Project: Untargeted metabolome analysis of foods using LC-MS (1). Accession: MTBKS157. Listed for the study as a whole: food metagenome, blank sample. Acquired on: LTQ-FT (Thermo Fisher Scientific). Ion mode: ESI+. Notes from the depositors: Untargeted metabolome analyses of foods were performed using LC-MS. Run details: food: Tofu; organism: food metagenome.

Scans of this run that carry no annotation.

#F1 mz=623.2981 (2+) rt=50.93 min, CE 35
15-50%: m/z 308.576	355.043	396.885	461.442	468.544	484.768	517.952	542.095	550.117	568.083	587.434	599.352	757.347	775.309	936.784	937.411	1005.797
>50%: m/z 460.151	469.232	470.085	576.390	600.138	605.291	606.214	686.788	761.438	783.252	926.442

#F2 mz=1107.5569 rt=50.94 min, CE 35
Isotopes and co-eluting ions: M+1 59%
15-50%: m/z 579.219	633.255	860.483	930.266	935.665	1009.788	1054.546
>50%: m/z 508.992	888.302	944.131	945.394	950.535	1100.079

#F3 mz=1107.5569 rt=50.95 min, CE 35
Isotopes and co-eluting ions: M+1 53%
15-50%: m/z 676.555	796.061	1089.296
>50%: m/z 420.046	877.517	942.365	1076.474

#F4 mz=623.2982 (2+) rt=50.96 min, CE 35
4-15%: m/z 262.320	550.632	713.556
15-50%: m/z 372.002	379.087	394.081	443.870	454.984	460.844	483.266	520.091	545.191	549.837	574.012	576.621	591.196	593.467	596.621	601.851	604.253	605.208	640.168	936.032	937.010	957.546
>50%: m/z 469.259	613.546	830.716

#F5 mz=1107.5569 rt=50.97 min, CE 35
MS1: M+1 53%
4-15%: m/z 919.712	955.344
15-50%: m/z 616.638	762.649	776.320	994.523
>50%: m/z 1045.536

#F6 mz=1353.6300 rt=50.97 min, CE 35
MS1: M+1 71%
>50%: m/z 965.087

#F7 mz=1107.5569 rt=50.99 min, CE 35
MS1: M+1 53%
4-15%: m/z 615.357	747.285	802.487	861.468
15-50%: m/z 426.821	509.191	594.336	765.748	818.532	892.337	937.859	955.725
>50%: m/z 1062.647	1090.738

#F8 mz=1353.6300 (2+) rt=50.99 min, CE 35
<4%: m/z 1274.613	1833.046	1867.362	1898.329	1899.445	1927.067	1969.279	1971.429	1978.254
4-15%: m/z 1860.789	1890.102	1891.601	1920.395	1949.050	1963.275	1965.818	1973.868	1977.214	1983.505	1987.730	1994.826	1997.239
>50%: m/z 1978.946

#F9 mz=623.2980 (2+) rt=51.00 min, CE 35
<4%: m/z 354.994	455.351	461.091	532.636	631.944	957.721
4-15%: m/z 282.294	309.068	346.224	347.682	379.052	388.023	397.106	453.917	470.078	470.737	491.767	605.274	811.303	856.505
15-50%: m/z 459.976	550.071	599.287	761.269	775.292	936.979
>50%: m/z 469.174	542.071

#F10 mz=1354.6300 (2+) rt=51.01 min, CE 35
<4%: m/z 1338.500	1768.991	1876.848	1910.061	1934.340	1940.494	1962.646	1972.092	1972.764	1994.665
4-15%: m/z 1339.814	1877.472	1885.823	1908.224	1950.493	1953.713	1957.083	1968.979	1980.833	1984.049	1985.312	1989.839	1991.984	1996.958	1998.440
15-50%: m/z 1874.594	1974.781
>50%: m/z 1967.836

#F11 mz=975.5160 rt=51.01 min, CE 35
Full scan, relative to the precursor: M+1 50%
15-50%: m/z 333.003	403.400	439.216	457.046	458.157	458.813	499.318	533.644	580.305	598.456	615.386	637.183	650.242	782.211	789.816	799.689	814.450	845.619	884.471	917.477	944.480	956.800
>50%: m/z 734.768	860.918	914.602	929.598	939.495	959.474

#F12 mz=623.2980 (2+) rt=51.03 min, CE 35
4-15%: m/z 282.049	291.092	309.216	363.017	372.106	379.092	387.856	397.095	453.859	454.823	461.010	533.035	569.137	581.113	591.412	598.777	599.456	600.152	957.218
15-50%: m/z 460.047	470.155	542.065	550.128	761.177	775.036	811.320	937.049
>50%: m/z 469.103

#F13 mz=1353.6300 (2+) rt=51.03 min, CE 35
<4%: m/z 1858.270	1904.726	1908.931	1932.136	1945.703	1965.206	1974.696	1985.532	1989.968	1999.014
4-15%: m/z 1858.983	1887.430	1920.614	1931.001	1938.034	1943.516	1948.050	1979.096	1980.284	1987.677
15-50%: m/z 1919.595	1964.446	1977.918	1996.366	1997.602
>50%: m/z 1952.447	1976.843

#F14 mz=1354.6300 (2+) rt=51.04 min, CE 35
4-15%: m/z 1473.792	1513.382	1796.138	1887.545	1894.095	1908.984	1913.203	1920.688	1930.368	1967.869	1971.733	1978.146	1980.834	1984.323	1992.610	1993.668	1999.841
15-50%: m/z 1955.699	1957.717	1969.536	1978.976	1987.096	1994.558	1996.823	1998.749
>50%: m/z 1959.590	1963.423	1965.584

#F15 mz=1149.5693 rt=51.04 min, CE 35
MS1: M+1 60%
15-50%: m/z 713.256
>50%: m/z 549.274	601.839	907.132	909.194

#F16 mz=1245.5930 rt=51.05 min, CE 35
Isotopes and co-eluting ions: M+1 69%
>50%: m/z 545.778	790.480	1078.188	1130.682	1213.563

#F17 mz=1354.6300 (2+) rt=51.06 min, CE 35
<4%: m/z 1855.909	1866.992	1908.326	1942.529	1961.973
4-15%: m/z 1336.009	1339.954	1844.581	1878.151	1880.879	1886.833	1909.825	1919.281	1933.979	1948.359	1976.672	1980.113	1981.641	1985.440	1993.546	1998.590
15-50%: m/z 1874.681	1917.061	1926.282	1958.676	1965.169	1967.347
>50%: m/z 1999.739

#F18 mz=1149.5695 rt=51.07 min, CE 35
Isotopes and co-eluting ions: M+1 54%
4-15%: m/z 826.243	1022.517
15-50%: m/z 908.521	941.448	1130.996
>50%: m/z 732.966	1105.531

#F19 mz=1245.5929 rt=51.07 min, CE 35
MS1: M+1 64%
15-50%: m/z 533.469	738.676
>50%: m/z 733.712	850.658	942.101

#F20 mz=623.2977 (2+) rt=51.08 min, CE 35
4-15%: m/z 325.086	388.597	397.161	454.855	460.036	461.072	470.192	537.442	538.436	549.811	599.025	600.628	605.286	615.303	685.115	707.762	762.284	775.055	776.343	811.263	812.117	920.281
15-50%: m/z 379.091	542.402	550.568	937.307	938.177
>50%: m/z 469.409

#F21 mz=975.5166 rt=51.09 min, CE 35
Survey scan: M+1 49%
<4%: m/z 596.943
4-15%: m/z 516.498	562.476	603.065	633.318	634.444	651.699	740.702	750.795	792.460	930.304
15-50%: m/z 327.259	439.686	458.324	615.854	817.979	957.768	960.451
>50%: m/z 923.397	951.650	958.493

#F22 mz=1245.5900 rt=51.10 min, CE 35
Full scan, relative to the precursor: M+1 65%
4-15%: m/z 775.416	790.897	1215.816
15-50%: m/z 443.005	791.924	908.677
>50%: m/z 860.757

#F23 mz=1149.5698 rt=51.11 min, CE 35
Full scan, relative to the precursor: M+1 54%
4-15%: m/z 706.352	914.795	1030.667
15-50%: m/z 935.751	942.361	1061.369
>50%: m/z 1009.554	1111.568	1132.243

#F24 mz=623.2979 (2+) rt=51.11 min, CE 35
4-15%: m/z 308.834	397.581	442.701	455.079	460.057	470.286	515.805	591.357	605.379	651.961	742.903	760.967	775.333	776.317	811.249	812.203	957.012	957.920
15-50%: m/z 379.579	388.630	460.882	461.841	542.304	762.202	937.505	938.241
>50%: m/z 469.310	550.508

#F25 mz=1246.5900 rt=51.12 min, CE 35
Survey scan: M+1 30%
15-50%: m/z 707.496	721.194	744.281	829.833
>50%: m/z 908.664	909.361	1124.544

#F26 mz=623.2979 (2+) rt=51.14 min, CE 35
4-15%: m/z 282.916	291.409	309.057	388.282	388.943	420.025	426.911	461.521	525.552	533.510	534.918	566.130	578.340	632.179	812.264	907.678
15-50%: m/z 460.214	542.478	550.580	599.393	600.172	605.197	741.318	761.124	811.291	937.789	958.234
>50%: m/z 469.423

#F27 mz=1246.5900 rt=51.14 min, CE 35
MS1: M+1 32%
15-50%: m/z 831.774	868.587	892.245	909.489	1188.862
>50%: m/z 851.672	900.421	908.604	1003.250

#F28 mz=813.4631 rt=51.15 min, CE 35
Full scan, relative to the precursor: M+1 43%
<4%: m/z 245.230	320.961	351.043	393.256	403.367	419.288	438.791	646.348
4-15%: m/z 421.302	579.273	632.897
15-50%: m/z 597.425
>50%: m/z 439.422	457.380	615.296

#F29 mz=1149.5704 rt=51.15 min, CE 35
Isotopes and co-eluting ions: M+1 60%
15-50%: m/z 783.460	1077.366
>50%: m/z 682.666	756.549

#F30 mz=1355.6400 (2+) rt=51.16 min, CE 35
<4%: m/z 1676.132	1803.295	1811.858	1930.237	1950.159	1970.165	1977.946	1994.167	1995.655
4-15%: m/z 1678.741	1866.148	1872.839	1874.854	1949.337	1954.647	1956.613	1965.153	1968.504	1974.763	1983.892	1987.149	1989.678
15-50%: m/z 1911.770	1941.724	1946.629	1986.217	1998.612
>50%: m/z 1997.219

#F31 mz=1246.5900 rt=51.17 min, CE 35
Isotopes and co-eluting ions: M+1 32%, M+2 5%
15-50%: m/z 728.982	893.091
>50%: m/z 841.049	859.551	908.673	1115.378

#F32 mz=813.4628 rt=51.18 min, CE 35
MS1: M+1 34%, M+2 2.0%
<4%: m/z 281.300	291.211	338.940	363.195	365.268	380.020	409.271	427.654	579.335
4-15%: m/z 403.199	474.663	481.290
15-50%: m/z 421.366	439.392	457.405	597.419	632.858
>50%: m/z 615.148

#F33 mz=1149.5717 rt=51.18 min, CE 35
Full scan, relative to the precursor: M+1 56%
15-50%: m/z 498.289	505.320	633.192	783.551	968.950
>50%: m/z 615.611	653.990

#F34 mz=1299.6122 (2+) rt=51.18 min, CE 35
4-15%: m/z 1166.946	1209.631	1684.897	1839.531	1850.914	1914.502	1920.698	1938.836	1956.602	1958.282	1960.797	1969.331	1970.038	1972.888	1974.056	1980.518	1984.577	1997.060
15-50%: m/z 1284.803	1893.984	1924.933	1941.725	1963.275	1971.234	1979.043	1986.595
>50%: m/z 1833.168	1996.105

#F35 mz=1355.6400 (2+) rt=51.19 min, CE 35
4-15%: m/z 521.560	1457.647	1877.113	1881.369	1902.823	1930.310	1944.285	1947.352	1948.184	1977.403	1990.365	1992.817	1997.794
15-50%: m/z 1898.982	1904.951	1918.494	1935.735	1940.978	1942.559	1980.084	1987.380	1988.427	1994.354
>50%: m/z 1955.157	1960.873	1967.467	1972.687	1989.532

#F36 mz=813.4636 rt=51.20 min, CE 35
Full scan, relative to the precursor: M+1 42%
<4%: m/z 283.171	399.377	419.435	578.945	616.026	795.208	802.072
4-15%: m/z 403.479	456.815	579.551	600.310	632.794
15-50%: m/z 421.407	439.361	597.281
>50%: m/z 457.481	615.183

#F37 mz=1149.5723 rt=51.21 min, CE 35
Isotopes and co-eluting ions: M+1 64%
15-50%: m/z 553.475	749.284	835.846	1061.765	1133.247
>50%: m/z 457.123	590.781	1029.653	1032.520	1121.617

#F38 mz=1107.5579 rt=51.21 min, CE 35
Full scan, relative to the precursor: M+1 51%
4-15%: m/z 573.604	801.251	939.351	993.723
15-50%: m/z 484.504	766.041	872.738	961.385
>50%: m/z 820.174	914.692	953.606	1091.047

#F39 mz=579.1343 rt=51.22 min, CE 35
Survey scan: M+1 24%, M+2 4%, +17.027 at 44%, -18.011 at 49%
4-15%: m/z 331.031
15-50%: m/z 176.162	176.880	224.809	273.122	300.122	310.935	379.276	381.362	405.005	412.228	415.299	436.100	438.284	446.902	493.311	496.706	543.892	549.437	561.165
>50%: m/z 181.005	411.048	413.042	486.308	519.856	541.407	542.490	547.331

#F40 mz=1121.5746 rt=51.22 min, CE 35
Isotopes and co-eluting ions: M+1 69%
4-15%: m/z 777.750	877.786	958.366
15-50%: m/z 381.300	1030.986	1084.547
>50%: m/z 990.127

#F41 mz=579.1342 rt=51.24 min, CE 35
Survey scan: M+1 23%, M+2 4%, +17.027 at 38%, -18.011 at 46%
4-15%: m/z 357.230	385.247	429.420	468.476	518.970	542.779
15-50%: m/z 177.187	265.330	315.051	446.870	447.965	537.268	564.448
>50%: m/z 273.057	502.227	560.508	561.342	567.557

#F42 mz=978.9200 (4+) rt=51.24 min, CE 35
4-15%: m/z 917.390	925.680	932.584	935.151	942.158	949.626	950.714	956.096	960.055	967.773	1161.103	1194.376	1213.227	1222.721	1234.174	1234.892	1240.879	1256.379	1266.977	1953.418	1997.436
15-50%: m/z 954.106	962.973	1214.063	1243.450	1255.717	1272.377
>50%: m/z 1271.709

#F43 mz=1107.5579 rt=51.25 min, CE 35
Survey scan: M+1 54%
4-15%: m/z 634.709	1002.529
15-50%: m/z 415.263	586.548	681.144	842.954	863.105	926.291	980.619	996.373	1092.773
>50%: m/z 995.314	1091.081

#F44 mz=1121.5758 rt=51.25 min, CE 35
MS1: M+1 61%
15-50%: m/z 778.271	858.103	878.036
>50%: m/z 599.570	890.023	893.021

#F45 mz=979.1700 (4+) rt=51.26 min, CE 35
4-15%: m/z 933.041	937.728	942.154	947.341	1151.831	1168.082	1210.242	1211.326	1214.366	1223.208	1250.660	1255.159	1949.568
15-50%: m/z 950.295	953.884	954.505	955.893	963.124	967.400	1194.437	1213.599	1243.248	1244.172	1272.783	1988.428
>50%: m/z 1256.115	1271.455	1272.098

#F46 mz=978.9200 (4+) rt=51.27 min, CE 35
4-15%: m/z 942.173	947.202	955.867	960.451	967.474	1161.033	1162.003	1194.182	1213.313	1214.008	1222.798	1233.892	1234.702	1240.699	1243.153	1243.760	1250.478	1255.201	1265.902	1267.447	1271.139	1967.489	1973.368	1996.985
15-50%: m/z 954.165	962.996	1255.897
>50%: m/z 1271.876

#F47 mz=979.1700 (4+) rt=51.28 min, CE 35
4-15%: m/z 933.028	939.546	1161.826	1194.916	1204.380	1213.041	1214.602	1222.554	1234.129	1240.617	1266.285	1267.105	1959.500	1991.279
15-50%: m/z 942.350	962.781	967.326	1213.893	1234.896	1243.193	1243.865	1255.643	1256.425	1961.169	1982.951
>50%: m/z 954.271	1271.610	1272.288

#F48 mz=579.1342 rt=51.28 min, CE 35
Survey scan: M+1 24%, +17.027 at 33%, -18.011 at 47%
4-15%: m/z 398.187	411.296
15-50%: m/z 271.233	272.874	342.990	347.258	351.215	369.233	376.208	381.172	398.856	409.990	420.148	449.177	455.023	477.215	516.334	534.419	536.654	562.291	570.374
>50%: m/z 176.954	313.320	315.034	525.644	535.362	543.112	560.912

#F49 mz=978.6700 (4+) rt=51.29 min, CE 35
4-15%: m/z 941.938	949.595	955.831	958.491	960.544	967.462	1194.265	1204.196	1222.270	1233.974	1234.936	1240.392	1242.858	1250.275	1265.767	1266.903	1885.911	1947.703	1981.193
15-50%: m/z 954.042	962.841	1161.221	1213.727	1243.466	1255.708	1984.680	1992.338
>50%: m/z 1271.668

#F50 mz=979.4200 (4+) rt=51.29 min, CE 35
4-15%: m/z 925.666	932.502	942.065	950.637	1161.407	1162.367	1222.419	1233.872	1234.766	1240.901	1244.166	1256.785	1265.813	1869.293	1981.118
15-50%: m/z 949.740	954.046	954.773	956.086	963.303	967.656	1213.295	1214.191	1243.312	1255.859	1272.643	1966.765
>50%: m/z 1271.827

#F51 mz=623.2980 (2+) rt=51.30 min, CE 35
4-15%: m/z 307.885	371.291	373.248	410.231	500.934	561.092	577.397	581.007	585.414	601.876	834.833	865.978	937.210	1076.073
15-50%: m/z 298.907	300.096	305.203	388.227	495.615	550.010	604.218	761.200	811.461
>50%: m/z 469.178	541.950	591.245	605.181	698.681
